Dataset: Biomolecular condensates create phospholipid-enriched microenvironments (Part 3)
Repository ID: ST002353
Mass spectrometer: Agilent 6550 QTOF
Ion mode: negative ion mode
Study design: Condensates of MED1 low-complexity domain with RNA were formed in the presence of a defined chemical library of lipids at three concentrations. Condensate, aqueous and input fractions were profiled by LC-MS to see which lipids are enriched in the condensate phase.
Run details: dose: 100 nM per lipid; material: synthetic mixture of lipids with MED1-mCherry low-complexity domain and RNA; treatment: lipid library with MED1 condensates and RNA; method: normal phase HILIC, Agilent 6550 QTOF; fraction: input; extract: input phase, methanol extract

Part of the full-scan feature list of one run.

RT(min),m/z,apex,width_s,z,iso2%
8.95,327.018,1.6e4,5,-,-
8.95,242.148,1.5e4,68,-,-
8.95,434.861,1.3e4,63,-,-
8.95,210.006,1.3e4,18,-,-
8.95,380.254,1.1e4,53,-,-
8.95,131.007,9.7e3,10,-,-
8.95,325.311,9.5e3,53,-,-
8.95,192.911,8.5e3,26,-,-
8.95,206.015,8.0e3,49,-,-
8.95,209.155,7.8e3,28,-,-
8.95,383.015,6.2e3,23,-,-
8.95,531.015,6.1e3,11,-,-
8.95,328.008,6.1e3,10,-,-
8.95,297.014,5.9e3,4,-,-
8.95,240.012,5.8e3,7,-,-
8.96,374.982,2.9e4,9,-,-
8.96,376.983,1.9e4,6,-,-
8.96,265.146,1.5e4,69,-,-
8.96,708.085,1.5e4,68,1,-
8.96,550.942,1.3e4,9,-,-
8.96,365.236,1.2e4,66,-,-
8.96,208.935,1.1e4,23,-,-
8.96,552.942,1.1e4,7,-,-
8.96,282.033,1.0e4,11,-,-
8.96,370.057,1.0e4,30,-,-
8.96,190.999,9.1e3,21,-,-
8.96,177.994,9.0e3,6,-,-
8.96,339.012,7.7e3,26,-,-
8.96,201.113,7.0e3,26,-,-
8.96,416.022,6.6e3,26,-,-
8.96,196.029,6.5e3,7,-,-
8.96,408.869,6.5e3,16,-,-
8.96,294.091,6.3e3,6,-,-
8.96,332.021,6.3e3,21,-,-
8.96,129.019,5.7e3,12,-,-
8.98,325.182,2.0e4,78,-,-
8.98,358.004,1.9e4,10,-,-
8.98,175.995,1.8e4,13,-,-
8.98,227.040,1.4e4,67,-,-
8.98,430.835,1.0e4,16,-,-
